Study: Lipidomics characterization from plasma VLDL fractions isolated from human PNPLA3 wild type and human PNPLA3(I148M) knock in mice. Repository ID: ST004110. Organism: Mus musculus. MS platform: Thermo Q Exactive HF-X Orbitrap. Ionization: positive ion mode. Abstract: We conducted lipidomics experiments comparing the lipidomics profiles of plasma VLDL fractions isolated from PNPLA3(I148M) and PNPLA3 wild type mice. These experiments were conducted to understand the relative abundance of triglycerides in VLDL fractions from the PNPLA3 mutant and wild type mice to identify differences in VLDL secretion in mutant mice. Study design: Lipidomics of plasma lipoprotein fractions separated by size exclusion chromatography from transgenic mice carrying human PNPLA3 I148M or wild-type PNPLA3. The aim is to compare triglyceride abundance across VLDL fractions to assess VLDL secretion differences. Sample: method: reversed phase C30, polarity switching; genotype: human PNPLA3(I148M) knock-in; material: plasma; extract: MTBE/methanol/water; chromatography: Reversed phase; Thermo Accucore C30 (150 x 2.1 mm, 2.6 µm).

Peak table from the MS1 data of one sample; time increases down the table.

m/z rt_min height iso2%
222.171 22.78 2.6e5 -
307.249 22.78 2.3e5 -
702.690 22.78 2.2e5 -
343.154 22.78 2.1e5 -
446.342 22.78 2.0e5 -
466.405 22.78 2.0e5 -
565.535 22.78 2.0e5 -
717.725 22.78 1.8e5 -
271.176 22.78 1.7e5 -
241.155 22.78 1.6e5 -
315.122 22.78 1.5e5 -
216.159 22.78 1.5e5 -
293.197 22.78 1.4e5 -
302.234 22.78 1.4e5 -
263.125 22.79 4.7e5 -
229.155 22.79 4.6e5 -
729.657 22.79 4.4e5 -
277.128 22.79 4.4e5 -
235.130 22.79 3.6e5 -
987.911 22.79 3.6e5 -
338.217 22.79 3.5e5 -
360.180 22.79 3.4e5 -
723.512 22.79 3.2e5 -
509.475 22.79 3.2e5 -
679.636 22.79 3.1e5 -
388.254 22.79 3.0e5 -
453.325 22.79 2.9e5 -
533.541 22.79 2.7e5 -
450.337 22.79 2.5e5 -
537.506 22.79 2.4e5 -
313.996 22.79 2.3e5 -
291.254 22.79 2.2e5 -
549.538 22.79 2.2e5 -
279.158 22.79 2.1e5 -
364.305 22.79 2.0e5 -
310.310 22.79 1.9e5 -
969.890 22.79 1.9e5 -
272.186 22.79 1.8e5 -
716.631 22.79 1.6e5 -
354.285 22.79 1.6e5 -
225.196 22.79 1.5e5 -
289.273 22.79 1.5e5 -
336.311 22.81 5.2e5 -
271.227 22.81 4.9e5 -
339.051 22.81 4.2e5 -
209.154 22.81 3.6e5 -
281.122 22.81 3.5e5 -
713.656 22.81 3.2e5 -
319.284 22.81 2.9e5 -
277.202 22.81 2.4e5 -
261.066 22.81 2.1e5 -
215.139 22.81 2.1e5 -
595.523 22.81 1.9e5 -
475.393 22.81 1.9e5 -
549.481 22.81 1.8e5 -
438.336 22.81 1.7e5 -
225.207 22.81 1.7e5 -
773.786 22.81 1.6e5 -
1183.187 22.81 1.5e5 -
388.341 22.81 1.4e5 -
521.505 22.82 4.1e5 -
227.212 22.82 4.0e5 -
638.627 22.82 2.7e5 -
211.169 22.82 2.1e5 -
217.120 22.82 2.0e5 -
286.238 22.82 2.0e5 -
214.217 22.82 1.8e5 -
255.218 22.82 1.6e5 -
212.139 22.82 1.5e5 -
213.196 22.84 5.1e5 -
384.347 22.84 2.8e5 -
1155.155 22.84 2.1e5 -
294.939 22.84 2.0e5 -
577.570 22.84 1.7e5 -
310.112 22.84 1.4e5 -
294.952 22.84 1.4e5 -
747.523 22.85 4.5e5 -
565.557 22.85 4.1e5 -
265.091 22.85 4.1e5 -
409.255 22.85 3.5e5 -
1021.099 22.85 2.4e5 -
452.358 22.85 2.1e5 -
430.364 22.85 1.9e5 -
946.880 22.87 4.5e5 -
895.809 22.87 2.8e5 -
859.761 22.88 1.8e5 -
293.209 22.88 1.5e5 -
365.192 22.88 1.3e5 -
992.902 22.90 3.8e5 -
769.692 22.90 1.9e5 -
496.385 22.90 1.2e5 -
268.102 22.91 2.8e5 -
212.176 22.91 1.7e5 -
275.147 22.91 1.6e5 -
990.866 22.91 1.6e5 -
293.172 22.91 1.1e5 -
392.313 22.93 4.3e5 -
209.165 22.93 1.8e5 -
421.364 22.93 1.5e5 -
1071.940 22.94 1.6e5 -
268.140 22.94 1.4e5 -
224.150 22.94 1.4e5 -
383.367 22.95 1.8e5 -
440.314 22.95 1.5e5 -
730.658 22.95 1.3e5 -
986.908 22.97 4.4e5 -
936.887 22.97 3.7e5 -
785.688 22.97 3.1e5 -
878.854 22.97 2.7e5 -
669.628 22.97 1.7e5 -
876.802 22.97 1.3e5 -
1022.103 22.98 2.1e5 -
1049.130 22.98 2.1e5 -
227.187 22.98 2.1e5 -
271.176 22.98 1.7e5 -
296.207 22.98 1.5e5 -
483.272 23.00 2.2e5 -
327.300 23.00 1.3e5 -
263.112 23.01 1.2e5 -
966.886 23.03 4.1e5 -
743.678 23.03 1.8e5 -
354.285 23.03 1.8e5 -
276.157 23.03 1.5e5 -
254.161 23.03 1.4e5 -
706.642 23.03 1.2e5 -
337.104 23.04 3.6e5 -
969.894 23.04 1.8e5 -
222.135 23.04 1.6e5 -
263.187 23.04 1.4e5 -
248.124 23.06 2.2e5 -
974.911 23.06 1.6e5 -
327.202 23.06 1.6e5 -
549.482 23.06 1.5e5 -
446.342 23.06 1.4e5 -
313.198 23.06 1.4e5 -
365.155 23.06 1.3e5 -
204.159 23.07 1.9e5 -
267.143 23.07 1.7e5 -
329.157 23.07 1.6e5 -
335.219 23.07 1.5e5 -
1050.134 23.07 1.5e5 -
407.334 23.07 1.5e5 -
215.175 23.09 2.3e5 -
970.916 23.09 2.3e5 -
251.125 23.09 1.6e5 -
240.153 23.09 1.5e5 -
801.495 23.09 1.4e5 -
960.896 23.10 4.4e5 -
265.127 23.10 2.6e5 -
829.801 23.10 2.0e5 -
249.133 23.10 1.9e5 -
332.149 23.10 1.7e5 -
496.385 23.10 1.6e5 -
297.167 23.10 1.5e5 -
367.171 23.10 1.4e5 -
293.208 23.10 1.2e5 -
211.097 23.10 1.2e5 -
212.159 23.10 1.1e5 -
235.191 23.12 1.5e5 -
249.096 23.12 1.2e5 -
765.720 23.13 2.2e5 -
990.866 23.13 1.8e5 -
212.176 23.13 1.6e5 -
791.690 23.16 1.8e5 -
440.314 23.16 1.5e5 -
323.244 23.16 1.2e5 -
752.521 23.18 2.9e5 -
258.156 23.18 2.0e5 -
686.439 23.18 1.7e5 -
335.978 23.18 1.7e5 -
309.153 23.18 1.6e5 -
769.692 23.19 1.9e5 -
740.701 23.19 1.7e5 -
243.170 23.19 1.4e5 -
948.897 23.21 2.6e5 -
263.081 23.21 2.2e5 -
619.600 23.21 1.9e5 -
1155.156 23.21 1.7e5 -
270.156 23.21 1.3e5 -
897.825 23.22 3.7e5 -
994.071 23.22 2.2e5 -
275.147 23.22 1.8e5 -
224.150 23.22 1.7e5 -
286.134 23.22 1.6e5 -
757.693 23.22 1.5e5 -
305.157 23.22 1.5e5 -
409.312 23.24 4.0e5 -
761.670 23.24 2.8e5 -
659.604 23.24 2.7e5 -
668.618 23.24 2.1e5 -
378.321 23.24 2.0e5 -
255.218 23.24 1.7e5 -
327.178 23.24 1.6e5 -
304.121 23.24 1.5e5 -
225.207 23.24 1.2e5 -
216.159 23.24 1.2e5 -
311.183 23.25 1.7e5 -
321.264 23.27 1.8e5 -
255.145 23.27 1.7e5 -
211.144 23.27 1.4e5 -
